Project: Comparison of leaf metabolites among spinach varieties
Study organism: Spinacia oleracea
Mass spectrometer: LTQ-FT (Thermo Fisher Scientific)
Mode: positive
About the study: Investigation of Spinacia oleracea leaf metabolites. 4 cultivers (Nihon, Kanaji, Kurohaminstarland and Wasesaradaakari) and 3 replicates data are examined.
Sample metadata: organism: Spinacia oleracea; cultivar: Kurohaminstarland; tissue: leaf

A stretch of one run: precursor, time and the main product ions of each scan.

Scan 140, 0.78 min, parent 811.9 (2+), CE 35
666.5 19
680.1 20
680.9 45
722.8 7
723.5 15
737.1 100
737.9 20
788.9 26
794.1 11
1066.6 7
1165.5 9
1166.5 17
1222.5 6
1223.5 6

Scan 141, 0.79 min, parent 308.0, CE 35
175.0 9
180.1 4
202.0 30
208.1 8
209.2 9
216.1 2
223.0 2
238.1 3
244.1 93
245.2 13
266.0 42
280.0 100

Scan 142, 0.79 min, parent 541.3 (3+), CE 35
491.3 11
497.9 5
509.7 8
525.7 4
582.7 2
626.2 3
679.9 6
736.5 100
737.4 2

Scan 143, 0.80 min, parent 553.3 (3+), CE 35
425.8 18
451.4 22
532.2 15
533.4 29
538.4 20
541.7 41
575.5 43
632.0 52
676.5 36
690.4 100
691.4 17
701.5 27
732.9 24
747.0 18

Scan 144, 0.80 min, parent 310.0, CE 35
175.0 3
177.1 6
202.0 9
203.5 3
204.2 17
208.1 6
209.2 7
240.0 3
244.1 29
245.2 6
246.1 56
247.1 8
268.0 50
282.1 100

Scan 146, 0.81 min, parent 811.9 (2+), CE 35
666.1 9
667.1 10
680.6 64
681.4 12
723.1 17
736.8 45
737.5 100
788.8 24
789.4 8
794.1 12
1164.4 8
1165.5 13
1166.6 17
1223.4 6

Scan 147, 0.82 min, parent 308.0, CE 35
175.1 9
180.0 3
202.0 27
208.2 7
209.1 10
223.1 3
238.0 2
244.1 88
245.1 11
266.0 42
280.0 100

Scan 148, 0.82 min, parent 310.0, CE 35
177.3 4
202.2 7
204.0 19
208.1 6
209.1 4
210.2 3
211.1 3
240.0 3
244.1 29
245.4 7
246.1 54
247.1 10
267.9 47
282.0 100

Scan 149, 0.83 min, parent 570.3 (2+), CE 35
440.3 2
449.0 2
482.7 4
492.3 3
505.9 6
539.6 6
541.5 100
548.1 2
561.5 13

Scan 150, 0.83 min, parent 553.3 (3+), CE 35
481.3 15
527.8 17
533.4 13
541.7 30
575.5 37
621.7 16
632.0 65
676.5 38
677.4 13
681.7 23
690.5 100
691.4 19
733.6 31
747.0 16

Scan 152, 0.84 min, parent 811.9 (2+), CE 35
666.2 7
667.0 10
680.2 20
680.9 41
723.6 10
736.7 30
737.4 100
789.0 21
793.7 7
794.5 7
1066.4 6
1067.4 7
1165.5 11
1166.5 16

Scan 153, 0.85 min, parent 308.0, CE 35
175.1 11
180.2 3
202.1 25
208.2 8
209.2 7
216.2 2
238.1 3
244.1 85
245.1 13
266.0 45
280.0 100

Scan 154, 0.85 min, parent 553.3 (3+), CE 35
457.1 15
460.9 28
481.1 27
495.0 13
541.6 28
542.4 12
575.9 19
622.7 16
632.0 21
676.4 33
690.5 100
733.0 23
747.2 29
748.2 17

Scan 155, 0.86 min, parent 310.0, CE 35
177.1 4
180.2 3
202.0 6
204.0 18
208.2 5
209.2 5
210.1 3
240.1 3
244.0 28
245.0 6
246.0 57
247.2 5
268.0 46
282.0 100

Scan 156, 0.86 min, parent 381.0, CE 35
311.9 31
312.9 100

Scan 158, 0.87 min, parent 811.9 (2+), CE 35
666.2 12
666.9 6
680.1 27
681.0 36
722.7 8
723.5 8
729.1 6
736.6 28
737.4 100
789.0 23
794.1 9
1067.4 7
1165.5 7
1166.5 16

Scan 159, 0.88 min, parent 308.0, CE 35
175.1 9
180.2 4
202.0 27
208.2 7
209.2 8
223.0 3
238.1 4
244.0 87
245.1 11
266.0 46
280.0 100

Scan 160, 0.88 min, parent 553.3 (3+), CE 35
425.9 35
457.0 28
529.5 28
533.7 35
542.1 70
575.4 64
621.7 29
632.0 100
676.5 54
681.9 33
690.2 91
691.0 63
701.3 37
733.6 29

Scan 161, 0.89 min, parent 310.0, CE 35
175.1 3
177.1 4
202.1 9
204.0 22
208.2 5
209.2 5
210.2 3
240.1 3
244.1 30
245.1 9
246.1 55
247.1 8
268.0 45
282.0 100

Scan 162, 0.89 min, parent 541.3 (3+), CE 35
491.3 13
497.8 5
509.8 6
525.6 4
679.8 5
680.4 3
736.5 100
737.4 4

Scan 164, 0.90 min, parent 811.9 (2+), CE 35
666.1 7
666.8 9
680.1 23
680.9 48
723.5 13
728.5 7
736.6 31
737.4 100
789.0 25
793.8 6
794.5 7
1164.5 6
1165.5 13
1166.5 15

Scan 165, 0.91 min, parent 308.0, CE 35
175.1 9
180.1 4
202.1 27
208.1 7
209.2 10
216.1 2
223.1 2
238.1 3
244.0 86
245.1 12
265.9 48
280.0 100

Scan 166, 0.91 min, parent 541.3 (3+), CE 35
456.1 2
491.3 12
497.9 5
509.6 7
524.9 2
525.7 5
680.0 6
736.5 100
737.4 3

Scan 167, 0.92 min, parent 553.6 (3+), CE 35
425.7 30
538.4 31
541.5 29
542.2 37
547.4 29
575.4 68
622.0 43
632.0 75
676.5 48
682.0 31
690.3 100
690.9 69
701.5 51
747.0 27

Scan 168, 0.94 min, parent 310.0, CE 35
177.1 5
180.3 3
202.1 8
204.1 20
208.1 5
209.2 8
211.2 3
240.0 3
244.2 33
245.4 9
246.1 56
247.0 10
268.0 58
282.0 100

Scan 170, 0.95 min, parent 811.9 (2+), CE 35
666.1 8
666.9 15
680.2 25
680.9 40
723.4 14
736.7 36
737.4 100
788.8 23
794.2 8
1066.5 6
1164.5 6
1165.5 13
1166.5 18
1223.6 6

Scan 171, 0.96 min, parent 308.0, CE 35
175.2 9
180.2 3
202.0 29
208.1 9
209.2 10
216.1 3
223.1 3
238.0 3
244.1 96
245.1 13
266.0 55
280.0 100

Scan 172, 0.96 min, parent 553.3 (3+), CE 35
425.8 31
533.5 34
536.1 30
542.0 100
547.7 44
631.8 37
655.9 27
681.9 39
682.7 32
690.5 45
691.1 37
702.4 35
733.1 42
746.8 31

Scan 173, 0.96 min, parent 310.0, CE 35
177.0 5
202.0 10
204.0 17
208.1 4
209.2 6
210.2 3
211.1 3
240.0 3
244.1 27
245.2 7
246.1 54
247.2 8
268.0 46
282.0 100

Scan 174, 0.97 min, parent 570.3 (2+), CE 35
408.2 2
449.1 3
483.0 6
492.0 5
505.9 7
539.5 8
541.5 100
561.5 12

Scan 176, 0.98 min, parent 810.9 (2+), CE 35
666.1 26
680.0 90
722.5 19
727.7 9
736.3 100
736.9 74
788.1 29
793.2 14
994.4 8
1065.4 16
1164.5 30
1165.6 15
1221.5 12
1222.5 8

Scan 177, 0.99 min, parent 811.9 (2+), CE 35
666.9 11
680.2 32
681.0 48
722.9 9
723.6 11
736.8 43
737.5 100
789.0 30
793.8 8
794.5 7
1164.5 6
1165.6 12
1166.5 17
1223.6 7

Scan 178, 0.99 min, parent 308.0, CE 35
175.0 9
180.1 3
202.1 28
208.2 8
209.2 9
216.0 3
223.0 2
237.9 2
244.0 84
245.1 9
266.0 47
280.1 100

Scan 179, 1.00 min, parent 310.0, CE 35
175.0 3
177.1 5
202.1 10
204.0 18
208.1 5
209.1 4
211.2 3
240.0 3
244.0 30
245.1 5
246.0 65
247.2 10
268.0 55
282.0 100

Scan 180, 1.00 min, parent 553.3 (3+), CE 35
426.3 34
489.5 26
519.8 21
528.7 17
533.6 35
534.4 31
587.7 18
630.9 28
632.0 71
668.3 20
676.7 48
690.4 100
691.3 30
701.5 19

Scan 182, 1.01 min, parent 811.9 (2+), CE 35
666.8 12
680.2 19
680.9 43
723.5 13
728.1 6
737.2 100
737.9 20
788.9 27
794.0 13
1066.5 5
1067.5 5
1164.7 7
1165.5 11
1166.6 13

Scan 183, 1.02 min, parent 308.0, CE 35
175.0 10
180.1 4
202.1 29
208.1 7
209.2 8
216.1 3
238.0 3
244.0 92
245.0 14
266.0 49
280.0 100

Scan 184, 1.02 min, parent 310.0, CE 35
175.1 3
176.6 3
177.3 3
202.1 10
204.1 20
208.1 6
209.1 5
211.2 3
244.1 30
245.2 6
246.1 55
247.0 9
267.9 48
282.0 100

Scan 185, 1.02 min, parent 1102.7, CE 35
339.2 8
485.3 14
486.2 21
608.2 9
647.2 23
648.3 29
665.3 83
666.3 100
746.2 6
892.6 7
893.5 11
971.3 9
1044.3 30
1084.5 50

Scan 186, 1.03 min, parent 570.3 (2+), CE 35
408.3 2
449.1 3
483.0 3
491.9 6
506.0 7
539.5 6
541.5 100
561.3 8
561.9 4

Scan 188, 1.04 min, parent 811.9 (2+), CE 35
666.8 16
680.1 21
680.9 41
722.8 5
723.5 13
737.1 100
738.1 22
789.0 24
794.3 7
1066.4 5
1164.6 5
1165.6 13
1166.6 14
1223.6 7

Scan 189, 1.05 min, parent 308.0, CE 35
175.1 8
180.1 4
202.1 29
208.1 9
209.1 11
216.1 3
223.0 2
238.0 3
244.1 88
245.1 13
266.0 50
280.0 100

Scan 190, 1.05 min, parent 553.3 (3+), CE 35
425.9 20
457.1 37
481.1 16
529.6 15
533.8 16
542.3 30
575.5 42
621.9 22
631.9 40
676.5 30
681.6 24
690.5 100
691.4 19
733.0 24

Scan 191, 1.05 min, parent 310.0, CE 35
175.0 4
177.1 5
202.1 11
204.1 17
208.1 6
209.1 6
210.1 3
211.2 3
244.1 30
245.2 7
246.1 60
247.1 8
268.0 48
282.0 100

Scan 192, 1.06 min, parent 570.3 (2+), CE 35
408.4 3
449.1 2
482.9 6
491.9 5
506.0 7
539.5 7
541.5 100
548.3 2
561.5 13

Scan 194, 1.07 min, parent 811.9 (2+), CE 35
666.2 8
666.9 10
680.1 20
680.9 40
723.4 18
736.7 35
737.5 100
788.8 24
794.4 7
1067.5 6
1164.6 7
1165.5 12
1166.5 17
1223.6 9

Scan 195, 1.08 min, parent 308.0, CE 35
175.1 9
180.2 4
202.1 26
208.1 8
209.2 8
238.2 3
244.1 73
245.1 13
266.0 47
280.1 100

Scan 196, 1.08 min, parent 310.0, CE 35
177.1 5
202.1 8
204.0 17
208.1 6
209.2 7
211.2 3
225.0 2
240.0 2
244.0 30
245.1 5
246.1 50
247.1 7
268.0 49
282.0 100

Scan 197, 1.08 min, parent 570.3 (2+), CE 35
408.2 2
440.4 2
449.0 2
483.0 5
491.7 3
492.4 2
505.9 7
539.6 6
541.5 100
561.5 11

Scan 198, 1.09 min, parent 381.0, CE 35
312.0 34
313.0 100

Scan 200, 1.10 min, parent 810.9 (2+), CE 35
665.8 9
666.5 7
680.0 52
680.9 5
722.3 8
723.1 6
736.6 100
788.0 16
793.2 9
1065.4 7
1164.5 18
1165.6 9
1221.5 6
1222.6 5

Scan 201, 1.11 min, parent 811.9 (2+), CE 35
666.1 8
666.9 15
680.2 28
680.9 49
722.7 6
723.5 14
728.6 8
736.8 52
737.5 100
789.0 27
794.0 12
1165.5 12
1166.5 17
1223.6 7

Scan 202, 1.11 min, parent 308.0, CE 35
175.1 8
180.1 3
202.1 26
208.1 6
209.2 7
238.1 3
244.1 79
245.2 11
266.0 48
280.1 100

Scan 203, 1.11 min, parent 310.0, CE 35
177.0 6
180.2 3
202.1 12
204.1 20
208.1 6
209.1 7
210.1 3
211.1 3
240.1 4
244.0 29
246.0 67
247.1 9
267.9 54
282.1 100

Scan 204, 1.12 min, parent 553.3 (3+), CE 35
426.0 39
450.9 56
468.3 74
490.0 53
498.6 38
504.7 34
521.1 46
575.2 35
632.5 38
644.9 47
681.2 47
682.8 36
690.5 100
707.0 39

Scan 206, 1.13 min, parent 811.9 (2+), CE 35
667.0 11
680.3 28
681.0 37
722.6 5
723.6 15
736.7 32
737.5 100
788.9 25
794.0 15
1067.5 5
1164.5 6
1165.6 13
1166.6 15
1223.5 8

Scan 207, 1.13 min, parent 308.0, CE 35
175.1 9
180.1 2
202.0 26
208.1 7
209.1 10
223.1 3
238.0 4
244.1 90
245.0 13
265.9 45
280.0 100

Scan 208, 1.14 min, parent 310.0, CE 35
175.2 3
177.2 5
202.0 10
204.0 18
208.2 5
209.2 7
211.2 3
244.1 30
245.2 10
246.1 58
247.2 8
267.9 51
281.2 7
282.0 100

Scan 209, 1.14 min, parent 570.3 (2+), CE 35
449.1 2
482.8 4
483.4 2
491.8 4
492.4 2
505.8 5
506.4 2
539.3 4
540.0 2
541.5 100
561.5 13

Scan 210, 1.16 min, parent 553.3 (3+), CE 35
457.0 27
481.1 24
533.3 26
538.3 20
541.9 51
575.5 51
621.8 18
631.8 34
676.5 38
690.4 100
691.4 19
701.5 31
733.0 29
747.0 21

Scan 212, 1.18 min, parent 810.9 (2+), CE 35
666.0 14
680.0 52
722.3 6
727.6 6
736.6 100
737.6 8
787.8 8
788.5 12
793.2 7
1065.5 6
1164.5 16
1165.5 8
1221.5 6
1222.5 5

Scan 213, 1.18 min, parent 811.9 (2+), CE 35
666.7 20
679.9 15
680.7 63
681.4 14
722.8 8
723.5 13
736.7 56
737.4 100
738.0 29
788.9 32
794.1 14
1165.5 16
1166.6 22
1223.5 9

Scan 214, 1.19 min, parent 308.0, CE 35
175.0 9
180.2 4
202.0 30
208.1 8
209.1 9
216.2 3
223.1 2
238.0 3
244.0 84
245.0 11
265.9 48
280.0 100

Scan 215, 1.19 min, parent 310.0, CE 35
175.2 2
177.1 5
202.0 8
204.0 19
208.1 4
209.2 5
210.1 3
211.2 3
240.0 4
244.0 27
246.0 63
247.1 6
267.9 49
281.9 100

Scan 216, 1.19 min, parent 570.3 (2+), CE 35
408.2 2
449.1 2
482.9 5
491.9 5
506.0 8
539.6 8
541.5 100
548.3 3
561.5 12

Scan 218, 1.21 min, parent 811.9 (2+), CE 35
666.7 15
680.1 26
680.9 44
722.7 7
723.6 16
736.7 37
737.4 100
789.0 23
793.9 7
794.5 8
1164.5 6
1165.5 13
1166.5 15
1223.5 7

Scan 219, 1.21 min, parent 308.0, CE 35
175.1 8
180.2 3
202.0 28
208.1 8
209.1 10
216.1 2
223.0 3
238.0 3
244.1 86
245.2 12
266.0 51
279.9 100

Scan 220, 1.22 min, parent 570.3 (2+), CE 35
483.1 6
491.9 3
505.7 5
506.4 2
539.3 3
539.9 3
541.5 100
548.4 2
561.6 14

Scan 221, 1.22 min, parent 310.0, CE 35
177.2 5
202.1 9
204.0 21
208.1 3
209.1 5
210.3 2
211.1 3
240.0 3
244.0 28
245.1 6
246.1 54
247.1 8
268.0 50
282.0 100

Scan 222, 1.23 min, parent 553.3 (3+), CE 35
425.9 24
533.9 20
538.5 20
542.0 54
575.2 24
575.9 19
622.4 24
631.8 47
632.4 29
676.2 29
677.0 28
690.4 100
701.5 32
733.1 34

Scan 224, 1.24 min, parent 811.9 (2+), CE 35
666.3 9
667.0 10
680.2 24
680.9 46
723.5 12
736.6 32
737.4 100
788.9 23
794.1 15
1066.5 6
1165.5 11
1166.5 12
1222.5 5
1223.5 7

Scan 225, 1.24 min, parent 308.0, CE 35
175.0 9
180.1 3
202.1 29
208.1 9
209.2 8
238.0 4
244.0 92
245.1 14
266.0 48
280.0 100

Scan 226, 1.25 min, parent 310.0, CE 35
175.1 4
177.0 7
202.0 10
204.1 16
208.1 4
209.2 6
211.2 3
240.0 5
244.1 29
245.1 4
246.1 57
247.1 8
268.0 54
282.0 100

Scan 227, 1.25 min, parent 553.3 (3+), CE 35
426.0 24
451.3 18
457.1 16
468.1 18
533.9 30
541.8 38
575.4 24
621.9 18
632.0 53
676.4 25
690.4 100
701.6 22
733.1 17
747.3 14

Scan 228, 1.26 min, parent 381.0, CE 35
312.0 32
313.0 100

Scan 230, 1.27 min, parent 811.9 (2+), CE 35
666.1 6
666.9 12
680.2 19
681.0 39
722.7 7
723.5 11
737.2 100
738.0 14
789.0 19
794.1 14
1164.5 5
1165.6 12
1166.6 11
1223.6 7

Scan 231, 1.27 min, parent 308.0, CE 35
175.0 8
180.2 4
202.0 32
208.2 7
209.1 10
238.1 4
244.1 95
245.1 11
266.0 49
280.0 100

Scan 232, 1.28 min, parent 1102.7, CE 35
339.3 8
485.3 26
486.2 28
487.3 7
607.3 6
647.2 21
648.3 43
665.2 82
666.2 100
892.3 9
893.4 10
989.4 7
1044.5 13
1084.6 42

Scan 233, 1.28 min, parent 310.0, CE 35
175.1 3
177.0 7
180.1 3
202.0 9
204.1 20
208.1 5
209.1 7
211.2 4
244.1 25
245.2 5
246.1 56
247.1 9
268.0 51
282.0 100

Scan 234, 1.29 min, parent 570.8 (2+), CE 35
408.5 5
440.4 2
448.7 2
449.5 3
482.9 10
491.9 11
506.0 11
539.6 11
541.3 100
542.0 80
548.8 3
561.3 14
562.0 10

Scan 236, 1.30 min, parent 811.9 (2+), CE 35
666.1 8
666.9 13
680.2 22
680.9 46
723.5 14
736.7 36
737.4 100
788.9 25
794.5 9
1066.4 7
1067.5 7
1164.4 7
1165.5 12
1166.6 15

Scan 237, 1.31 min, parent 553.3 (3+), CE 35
457.1 30
460.6 24
481.0 22
533.5 28
538.4 31
541.8 57
575.4 51
621.9 30
631.9 76
676.5 54
690.2 100
690.9 62
701.6 27
732.9 26

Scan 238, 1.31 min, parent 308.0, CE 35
175.1 11
180.2 4
202.0 30
208.1 9
209.1 10
238.0 3
244.1 84
245.0 14
266.0 50
279.9 100

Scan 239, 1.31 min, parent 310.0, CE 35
175.1 3
177.2 5
202.0 9
204.0 21
208.1 5
209.2 6
211.2 3
240.0 4
244.0 29
245.2 6
246.1 53
247.1 9
267.9 53
282.0 100

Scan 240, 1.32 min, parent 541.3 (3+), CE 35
491.4 10
497.8 5
509.7 7
525.7 5
626.2 2
679.8 3
680.4 2
736.5 100
737.4 6

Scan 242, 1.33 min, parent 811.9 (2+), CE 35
666.9 14
680.2 26
680.9 44
723.3 17
736.6 30
737.4 100
789.0 24
793.8 7
794.5 9
1067.5 6
1164.8 6
1165.6 10
1166.6 16
1223.7 6

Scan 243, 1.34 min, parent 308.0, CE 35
175.0 10
180.2 5
202.1 24
208.2 9
209.2 8
223.0 3
238.0 3
244.0 82
245.1 13
265.9 49
280.1 100

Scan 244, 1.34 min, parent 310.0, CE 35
177.1 8
202.0 9
204.1 20
208.1 5
209.2 6
210.3 3
211.2 3
225.0 3
244.1 30
245.1 5
246.1 60
247.2 9
268.0 53
282.0 100

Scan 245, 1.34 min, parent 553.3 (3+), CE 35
425.9 22
451.5 16
533.6 17
538.4 18
541.9 43
575.4 35
622.5 16
632.0 59
676.5 32
681.6 19
690.5 100
701.4 16
733.0 21
747.0 17

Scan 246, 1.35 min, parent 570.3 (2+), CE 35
408.4 2
449.6 2
483.0 5
492.0 5
506.0 7
539.6 6
541.5 100
542.3 9
561.4 9
562.1 7

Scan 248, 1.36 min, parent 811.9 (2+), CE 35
666.2 11
667.0 16
680.2 36
680.9 50
723.2 23
728.5 8
736.8 63
737.5 100
788.9 31
794.1 14
1164.5 7
1165.5 14
1166.5 18
1223.6 8
